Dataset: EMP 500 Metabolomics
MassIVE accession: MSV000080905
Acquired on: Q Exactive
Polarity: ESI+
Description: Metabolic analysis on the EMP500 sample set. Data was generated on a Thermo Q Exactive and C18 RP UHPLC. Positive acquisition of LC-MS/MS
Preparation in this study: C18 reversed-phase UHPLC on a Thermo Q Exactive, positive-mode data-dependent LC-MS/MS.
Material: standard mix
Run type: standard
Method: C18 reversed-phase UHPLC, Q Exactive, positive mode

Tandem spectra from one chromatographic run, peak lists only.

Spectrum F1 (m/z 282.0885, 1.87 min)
1. mass_to_charge 206.0391; intensity 100
2. mass_to_charge 124.0870; intensity 64
3. mass_to_charge 158.0068; intensity 43
4. mass_to_charge 108.0444; intensity 29
5. mass_to_charge 282.0895; intensity 22
6. mass_to_charge 92.0494; intensity 15
7. mass_to_charge 125.0906; intensity 12
8. mass_to_charge 207.0426; intensity 12
9. mass_to_charge 205.0468; intensity 11
10. mass_to_charge 213.1135; intensity 7
11. mass_to_charge 204.0439; intensity 7
12. mass_to_charge 109.0477; intensity 6
13. mass_to_charge 157.0150; intensity 5
14. mass_to_charge 89.0598; intensity 5
15. mass_to_charge 122.0712; intensity 5
16. mass_to_charge 159.0101; intensity 5
17. mass_to_charge 68.0498; intensity 3
18. mass_to_charge 110.0600; intensity 3
19. mass_to_charge 93.0529; intensity 3
20. mass_to_charge 214.1169; intensity 2
21. mass_to_charge 156.0115; intensity 2
22. mass_to_charge 133.0859; intensity 2
23. mass_to_charge 176.0172; intensity 2
24. mass_to_charge 188.0279; intensity 2

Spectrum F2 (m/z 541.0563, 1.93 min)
1. mass_to_charge 156.0115; intensity 100
2. mass_to_charge 271.0316; intensity 62
3. mass_to_charge 108.0444; intensity 16
4. mass_to_charge 92.0495; intensity 9
5. mass_to_charge 116.0277; intensity 4
6. mass_to_charge 272.0341; intensity 2
7. mass_to_charge 157.0149; intensity 2

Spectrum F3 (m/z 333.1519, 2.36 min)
1. mass_to_charge 333.1517; intensity 100
2. mass_to_charge 149.0597; intensity 7
3. mass_to_charge 194.1171; intensity 7
4. mass_to_charge 272.0926; intensity 6
5. mass_to_charge 290.1015; intensity 3
6. mass_to_charge 201.1145; intensity 3
7. mass_to_charge 273.0966; intensity 2
8. mass_to_charge 312.3452; intensity 1
9. mass_to_charge 85.8796; intensity 1

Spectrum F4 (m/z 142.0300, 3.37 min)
1. mass_to_charge 79.0181; intensity 100
2. mass_to_charge 88.0232; intensity 52
3. mass_to_charge 70.0129; intensity 16
4. mass_to_charge 56.9653; intensity 9
5. mass_to_charge 97.0285; intensity 3
6. mass_to_charge 113.9637; intensity 3
7. mass_to_charge 125.0235; intensity 2

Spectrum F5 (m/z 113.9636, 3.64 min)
1. mass_to_charge 71.0293; intensity 100
2. mass_to_charge 80.0345; intensity 21
3. mass_to_charge 72.9374; intensity 6
4. mass_to_charge 62.0241; intensity 5
5. mass_to_charge 100.0242; intensity 4
6. mass_to_charge 90.9477; intensity 3
7. mass_to_charge 91.0008; intensity 2

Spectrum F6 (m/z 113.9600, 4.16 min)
1. mass_to_charge 71.0293; intensity 100
2. mass_to_charge 80.0345; intensity 20
3. mass_to_charge 100.0243; intensity 5
4. mass_to_charge 62.0241; intensity 4
5. mass_to_charge 72.9373; intensity 2

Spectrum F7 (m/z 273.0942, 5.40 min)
1. mass_to_charge 273.0945; intensity 100
2. mass_to_charge 80.9480; intensity 13
3. mass_to_charge 231.1237; intensity 6
4. mass_to_charge 230.1389; intensity 3
5. mass_to_charge 82.9450; intensity 3
6. mass_to_charge 133.0358; intensity 1
7. mass_to_charge 87.0387; intensity 1

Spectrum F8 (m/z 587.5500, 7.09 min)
1. mass_to_charge 587.5504; intensity 100
2. mass_to_charge 101.0711; intensity 21
3. mass_to_charge 82.9450; intensity 6
4. mass_to_charge 367.3009; intensity 6
5. mass_to_charge 528.7225; intensity 6
6. mass_to_charge 80.9478; intensity 5
7. mass_to_charge 502.7119; intensity 5
8. mass_to_charge 512.7526; intensity 5
9. mass_to_charge 66.0816; intensity 4
10. mass_to_charge 60.9693; intensity 4

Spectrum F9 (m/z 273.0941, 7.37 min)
1. mass_to_charge 273.0943; intensity 100
2. mass_to_charge 230.1401; intensity 10
3. mass_to_charge 232.0695; intensity 8
4. mass_to_charge 231.1239; intensity 4
5. mass_to_charge 90.9769; intensity 3
6. mass_to_charge 231.1443; intensity 2
7. mass_to_charge 149.0712; intensity 1
8. mass_to_charge 104.0077; intensity 1
9. mass_to_charge 64.9779; intensity 1
10. mass_to_charge 194.2488; intensity 1
11. mass_to_charge 175.2181; intensity 1
12. mass_to_charge 77.0767; intensity 1

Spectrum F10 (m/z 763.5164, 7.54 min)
1. mass_to_charge 101.0710; intensity 100
2. mass_to_charge 59.0609; intensity 40
3. mass_to_charge 60.0449; intensity 11

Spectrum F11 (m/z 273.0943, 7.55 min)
1. mass_to_charge 273.0942; intensity 100
2. mass_to_charge 230.1409; intensity 10
3. mass_to_charge 232.0691; intensity 5
4. mass_to_charge 90.9766; intensity 4
5. mass_to_charge 231.1237; intensity 4
6. mass_to_charge 87.9771; intensity 1
7. mass_to_charge 231.1444; intensity 1
8. mass_to_charge 197.8447; intensity 1
9. mass_to_charge 166.1380; intensity 1
10. mass_to_charge 91.9094; intensity 1
11. mass_to_charge 73.0686; intensity 1

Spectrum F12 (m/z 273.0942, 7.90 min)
1. mass_to_charge 273.0946; intensity 100
2. mass_to_charge 230.1400; intensity 9
3. mass_to_charge 90.9767; intensity 2
4. mass_to_charge 231.1449; intensity 2
5. mass_to_charge 232.0694; intensity 2
6. mass_to_charge 231.1239; intensity 2
7. mass_to_charge 149.0709; intensity 2
8. mass_to_charge 62.9822; intensity 1
9. mass_to_charge 212.9509; intensity 1
10. mass_to_charge 60.8921; intensity 1

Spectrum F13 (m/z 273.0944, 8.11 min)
1. mass_to_charge 273.0944; intensity 100
2. mass_to_charge 230.1402; intensity 11
3. mass_to_charge 232.0699; intensity 4
4. mass_to_charge 90.9765; intensity 3
5. mass_to_charge 64.9777; intensity 1
6. mass_to_charge 231.1242; intensity 1
7. mass_to_charge 132.8994; intensity 1
8. mass_to_charge 59.9278; intensity 1
9. mass_to_charge 65.9990; intensity 1
